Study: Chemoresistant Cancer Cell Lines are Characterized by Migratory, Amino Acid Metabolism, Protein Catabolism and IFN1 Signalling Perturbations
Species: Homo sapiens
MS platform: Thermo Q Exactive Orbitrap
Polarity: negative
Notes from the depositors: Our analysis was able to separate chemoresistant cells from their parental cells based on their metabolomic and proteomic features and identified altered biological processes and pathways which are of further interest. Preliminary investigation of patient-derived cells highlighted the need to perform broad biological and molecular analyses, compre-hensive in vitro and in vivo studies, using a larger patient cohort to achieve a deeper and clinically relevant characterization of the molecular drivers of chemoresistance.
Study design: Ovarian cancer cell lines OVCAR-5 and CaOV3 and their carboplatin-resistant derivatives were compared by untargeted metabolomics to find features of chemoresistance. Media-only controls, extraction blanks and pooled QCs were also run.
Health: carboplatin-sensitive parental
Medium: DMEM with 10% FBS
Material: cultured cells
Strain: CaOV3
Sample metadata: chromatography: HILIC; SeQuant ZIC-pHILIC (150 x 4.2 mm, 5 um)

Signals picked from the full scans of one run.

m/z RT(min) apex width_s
819.516 3.02 8.3e6 9
473.281 3.05 4.6e7 10
465.305 3.05 7.4e6 8
273.127 3.06 4.6e7 18
134.865 3.06 2.5e7 14
132.868 3.06 2.4e7 14
535.282 3.06 1.6e7 8
136.863 3.06 8.9e6 14
885.549 3.06 6.9e6 9
274.126 3.08 5.2e6 18
339.199 3.11 1.1e7 17
223.798 3.17 3.4e7 86
367.285 3.17 2.7e7 14
221.800 3.17 2.5e7 17
312.730 3.17 2.3e7 10
314.728 3.17 1.9e7 15
325.184 3.17 1.6e7 17
310.733 3.17 1.2e7 9
426.967 3.20 9.6e6 13
259.111 3.20 5.3e6 17
311.168 3.22 2.0e7 18
265.147 3.23 9.0e7 14
327.232 3.23 8.1e6 14
281.248 3.25 5.7e7 20
641.571 3.25 1.5e7 13
297.152 3.25 1.0e7 14
311.295 3.25 9.0e6 18
279.233 3.25 8.5e6 14
283.264 3.26 1.1e9 23
269.248 3.26 1.3e7 21
357.300 3.28 6.1e7 22
375.311 3.28 6.2e6 19
613.540 3.29 2.8e7 15
715.608 3.29 1.5e7 15
792.538 3.29 1.1e7 34
818.554 3.29 9.3e6 24
687.577 3.31 2.3e7 16
401.290 3.31 2.0e7 23
283.296 3.31 6.8e6 22
403.305 3.31 5.3e6 19
748.525 3.32 6.6e6 18
585.509 3.34 1.9e7 14
253.217 3.34 1.6e7 16
659.546 3.34 1.5e7 16
297.243 3.34 7.3e6 20
255.232 3.35 1.3e9 29
347.279 3.35 8.6e6 30
251.201 3.35 7.7e6 13
374.244 3.38 3.8e7 26
277.144 3.38 2.9e7 12
225.186 3.38 2.0e7 13
373.259 3.38 1.6e7 31
241.217 3.38 1.4e7 16
436.244 3.38 9.8e6 29
660.549 3.38 6.9e6 17
227.201 3.40 9.7e7 20
329.269 3.40 4.9e7 33
271.227 3.40 5.6e6 22
277.180 3.41 1.1e7 13
557.478 3.41 8.0e6 12
846.584 3.41 7.2e6 43
255.255 3.41 5.8e6 18
213.186 3.41 5.6e6 13
820.569 3.43 1.1e7 52
390.285 3.43 5.7e6 24
385.295 3.44 4.3e8 14
357.282 3.46 1.4e7 12
371.298 3.46 8.6e6 14
192.144 3.47 6.5e8 14
199.170 3.47 5.8e7 14
293.175 3.47 3.3e7 13
197.154 3.49 8.9e6 10
255.269 3.49 5.4e6 8
185.154 3.52 1.4e7 10
541.446 3.55 3.9e7 10
288.127 3.55 9.1e6 10
272.071 3.55 6.2e6 10
183.139 3.56 1.3e9 10
513.415 3.56 5.7e7 9
219.175 3.58 2.9e7 34
558.390 3.58 6.5e6 9
171.139 3.59 3.9e7 10
723.425 3.59 8.0e6 12
695.393 3.59 7.6e6 10
731.241 3.61 6.3e6 9
365.117 3.65 2.9e8 12
287.139 3.65 1.2e7 13
181.123 3.68 7.7e6 10
157.123 3.71 6.1e7 11
486.343 3.71 8.6e6 27
333.091 3.86 2.7e8 13
192.048 3.86 7.4e7 12
289.101 3.86 1.7e7 12
143.107 3.91 1.9e7 12
559.457 4.04 1.4e7 25
387.980 4.06 1.1e7 25
201.180 4.07 4.3e7 15
201.124 4.07 3.5e7 15
403.661 4.07 6.4e6 27
391.975 4.09 7.0e6 9
531.425 4.10 1.6e7 23
480.908 4.10 6.9e6 25
307.111 4.12 1.4e7 29
403.306 4.16 2.9e8 23
201.169 4.16 6.6e7 25
294.764 4.18 9.8e6 41
381.012 4.18 5.3e6 24
201.149 4.19 9.8e9 26
225.795 4.19 2.1e7 31
205.832 4.19 1.8e7 43
203.834 4.19 1.6e7 45
316.726 4.19 7.4e6 56
227.793 4.19 7.2e6 17
290.082 4.21 1.7e7 25
202.596 4.21 6.1e6 6
478.910 4.22 1.1e7 25
960.726 4.22 6.5e6 15
379.014 4.22 6.3e6 23
292.080 4.24 7.9e6 26
201.165 4.25 5.8e7 25
201.118 4.25 4.6e7 12
201.175 4.25 4.2e7 21
201.223 4.25 9.8e6 14
202.601 4.27 1.3e7 6
199.712 4.27 1.3e7 10
296.762 4.28 5.4e6 23
202.172 4.30 8.1e6 9
389.978 4.31 1.3e7 27
201.134 4.33 6.1e7 25
613.448 4.33 9.2e6 11
207.829 4.33 8.0e6 6
401.663 4.33 7.3e6 20
476.912 4.33 6.3e6 25
201.191 4.37 1.7e7 26
132.868 4.39 1.4e7 54
134.865 4.39 1.3e7 46
292.767 4.39 6.9e6 24
201.113 4.40 3.2e7 23
129.092 4.40 5.6e6 5
331.212 4.42 3.2e7 5
212.834 4.42 1.4e7 4
216.829 4.42 5.2e6 3
129.055 4.44 1.0e9 5
202.108 4.44 6.3e7 5
217.144 4.44 6.3e7 3
159.066 4.44 6.2e7 4
115.076 4.44 4.9e7 4
236.092 4.44 3.6e7 4
350.118 4.44 1.5e7 5
127.040 4.44 1.5e7 4
262.579 4.44 1.5e7 4
199.134 4.44 8.7e6 21
182.045 4.44 7.3e6 4
192.066 4.45 4.7e7 5
376.133 4.45 2.4e7 9
526.163 4.45 2.1e7 4
513.153 4.45 2.1e7 4
241.119 4.45 1.9e7 4
423.122 4.45 1.4e7 4
211.058 4.45 1.2e7 4
114.936 4.45 9.9e6 14
275.103 4.45 9.7e6 4
226.552 4.47 1.5e8 11
454.110 4.47 9.5e7 11
225.160 4.47 2.2e7 8
227.549 4.47 1.3e7 10
456.107 4.47 9.8e6 11
516.028 4.47 7.6e6 12
254.697 4.47 5.9e6 4
455.113 4.53 2.2e7 11
257.513 4.53 5.4e6 11
479.196 4.63 5.9e6 13
196.866 4.65 6.1e6 13
123.902 4.66 1.6e7 68
214.832 4.66 1.3e7 12
212.834 4.66 1.0e7 12
194.868 4.66 7.2e6 11
190.054 4.68 1.9e7 11
223.798 4.72 2.5e7 75
221.800 4.72 1.6e7 75
371.218 4.72 1.4e7 20
225.795 4.72 1.3e7 75
178.051 4.72 8.8e6 16
136.863 4.74 7.5e6 43
134.865 4.75 2.1e7 45
132.868 4.75 1.9e7 45
114.901 4.96 9.3e6 136
203.834 5.01 3.8e7 83
116.899 5.01 6.4e6 138
185.868 5.03 5.4e6 85
187.866 5.07 5.1e6 80
112.985 5.13 7.9e7 83
118.904 5.22 1.9e7 64
116.907 5.22 1.8e7 65
298.760 5.24 5.4e6 90
205.832 5.30 4.5e7 82
294.764 5.30 3.3e7 89
292.767 5.30 2.0e7 90
207.830 5.30 1.8e7 89
296.762 5.37 2.0e7 90
307.112 5.43 1.8e7 54
351.101 5.43 5.8e6 53
178.051 5.49 6.6e6 52
385.695 5.51 1.2e7 108
381.699 5.52 6.9e6 97
383.697 5.57 1.5e7 89
172.991 5.69 1.2e7 43
228.126 5.72 9.7e6 62
472.629 5.84 5.7e6 99
232.763 6.72 1.1e7 70
230.766 6.72 5.8e6 71
234.761 6.73 7.8e6 71
201.180 6.93 7.3e6 14
613.448 6.93 5.4e6 19
201.149 6.99 1.9e9 26
219.847 6.99 5.2e6 92
514.325 7.01 1.3e7 24
290.082 7.01 6.3e6 19
201.134 7.02 1.1e7 24
314.728 7.04 1.5e7 20
403.661 7.04 1.1e7 17
201.174 7.04 1.0e7 9
403.306 7.04 7.5e6 18
513.328 7.05 2.2e7 14
451.328 7.05 2.1e7 14
312.730 7.05 1.8e7 44
739.496 7.05 1.5e7 11
201.130 7.05 1.3e7 23
401.663 7.05 1.1e7 18
310.733 7.05 9.6e6 34
316.726 7.05 5.7e6 22
677.495 7.07 9.1e6 11
225.160 7.10 6.1e7 6
129.055 7.11 2.5e8 20
115.076 7.11 1.5e7 6
805.384 7.11 8.0e6 5
159.066 7.13 3.4e7 5
202.108 7.13 2.0e7 5
350.118 7.13 1.4e7 5
236.092 7.13 1.2e7 5
127.040 7.13 9.3e6 5
579.215 7.13 5.7e6 4
115.040 7.14 2.1e8 5
371.059 7.14 1.9e8 5
742.142 7.14 8.3e6 5
131.071 7.14 5.4e6 6
353.048 7.16 2.0e9 5
178.051 7.16 2.1e8 4
192.066 7.16 1.4e8 4
121.029 7.16 1.2e8 4
190.054 7.16 7.3e7 4
176.021 7.16 4.5e7 5
513.154 7.16 4.3e7 4
217.144 7.16 3.3e7 5
169.991 7.16 1.7e7 3
724.130 7.16 1.6e7 5
262.578 7.16 1.5e7 5
241.119 7.16 1.4e7 4
126.002 7.16 1.4e7 4
188.092 7.16 1.3e7 4
128.017 7.16 1.1e7 4
275.103 7.16 1.1e7 5
123.902 7.16 1.1e7 12
707.104 7.16 1.0e7 5
158.082 7.16 1.0e7 4
526.163 7.16 9.2e6 4
867.210 7.16 7.6e6 4
134.047 7.16 7.1e6 4
209.045 7.16 7.1e6 3
220.064 7.16 5.9e6 4
149.028 7.16 5.2e6 3
121.040 7.17 1.2e8 4
176.038 7.17 1.1e8 4
376.133 7.17 2.5e7 17
117.055 7.17 2.3e7 4
211.058 7.17 2.0e7 4
423.122 7.17 1.4e7 5
808.166 7.17 1.2e7 6
114.936 7.17 1.1e7 21
165.078 7.17 9.1e6 5
172.061 7.17 5.2e6 4
203.868 7.19 6.3e6 24
116.934 7.19 5.2e6 21
205.867 7.20 6.4e6 24
182.013 7.23 5.1e6 9
204.981 7.32 9.1e7 12
226.552 7.34 1.7e8 12
454.110 7.34 1.2e8 12
660.098 7.34 2.9e7 11
227.549 7.34 1.5e7 12
516.028 7.34 1.0e7 15
257.512 7.34 6.3e6 19
517.024 7.34 5.2e6 13
515.024 7.35 6.7e6 12
518.025 7.37 5.9e6 15
87.045 7.47 8.0e6 10
212.834 7.50 8.3e6 41
194.868 7.50 7.1e6 45
125.899 7.50 6.3e6 137
214.832 7.52 1.0e7 17
196.866 7.52 6.2e6 47
147.066 7.55 5.4e6 15
168.066 7.76 8.8e7 14
351.101 7.76 1.3e7 18
150.056 7.78 6.1e6 14
177.022 7.79 7.5e6 15
387.177 7.79 6.5e6 15
230.139 7.87 5.5e6 15
204.066 8.19 7.1e6 14
383.697 8.20 1.6e7 75
385.695 8.20 1.3e7 74
381.699 8.20 7.9e6 74
474.627 8.22 5.2e6 72
103.040 8.26 5.5e6 11
387.693 8.31 5.7e6 74
132.868 8.34 5.3e6 101
111.020 8.38 1.3e7 10
179.035 8.40 1.0e7 15
134.865 8.40 5.5e6 101
103.040 8.43 7.9e6 15
296.762 8.46 2.7e7 124
185.868 8.46 8.2e6 126
298.760 8.46 7.6e6 123
203.834 8.52 4.8e7 156
207.830 8.53 2.4e7 156
187.866 8.53 7.4e6 139
87.009 8.55 7.4e6 7
220.100 8.56 7.9e6 14
294.764 8.59 4.5e7 122
292.767 8.59 2.7e7 124
437.213 8.59 2.4e7 14
281.099 8.59 5.3e6 17
218.103 8.61 1.8e8 19
205.832 8.64 5.9e7 156
570.212 8.71 9.3e6 14
87.009 8.75 3.7e7 8
229.133 8.82 2.2e7 16
703.210 8.82 2.0e7 14
307.111 8.84 2.4e8 16
228.126 8.84 1.1e8 16
351.101 8.84 8.1e7 15
175.047 8.85 5.2e6 15
678.232 9.08 9.0e6 19
653.255 9.08 5.6e6 15
326.124 9.09 1.2e8 18
130.051 9.11 6.1e6 24
282.134 9.11 5.1e6 17
190.072 9.29 5.8e6 20
112.051 9.32 1.6e7 10
166.017 9.41 1.6e7 18
459.164 9.43 7.0e6 15
585.286 9.44 9.8e6 24
292.140 9.46 9.6e7 34
371.218 9.46 7.2e6 34
181.050 9.53 2.6e7 14
312.730 9.53 9.2e6 36
314.728 9.53 7.4e6 37
390.157 9.59 5.3e6 21
536.208 9.61 1.4e7 13
408.140 9.65 2.0e7 11
111.020 9.65 1.3e7 14
243.062 9.65 8.8e6 14
147.045 9.68 7.4e6 15
261.970 9.68 5.2e6 15
164.071 9.70 4.4e8 15
258.991 9.70 1.7e7 12
372.104 9.73 1.6e7 15
421.182 9.77 7.6e6 15
160.061 9.79 7.9e6 25
89.014 10.06 5.7e6 9
90.027 10.12 2.9e7 19
89.016 10.12 8.6e6 4
89.019 10.15 6.7e6 15
331.908 10.17 5.6e6 38
189.057 10.20 2.4e7 13
188.061 10.20 7.0e6 11
329.910 10.20 6.7e6 38
91.028 10.21 8.3e6 23
89.019 10.21 8.0e6 14
90.028 10.23 3.4e7 4
225.006 10.27 1.0e7 10
130.087 10.29 4.7e8 14
227.931 10.29 1.2e7 70
89.013 10.29 7.2e6 4
89.030 10.35 9.8e6 32
217.083 10.39 1.2e7 15
89.034 10.39 8.4e6 9
89.014 10.39 7.4e6 10
89.019 10.42 1.1e7 23
89.032 10.42 8.6e6 13
90.027 10.44 5.3e7 14
310.096 10.44 3.0e7 22
177.957 10.44 6.4e6 44
89.024 10.45 1.4e9 31
179.056 10.45 8.1e7 17
221.012 10.45 7.7e6 10
187.042 10.47 1.9e8 13
186.045 10.47 5.1e7 13
439.138 10.48 9.8e6 20
128.043 10.53 2.2e7 25
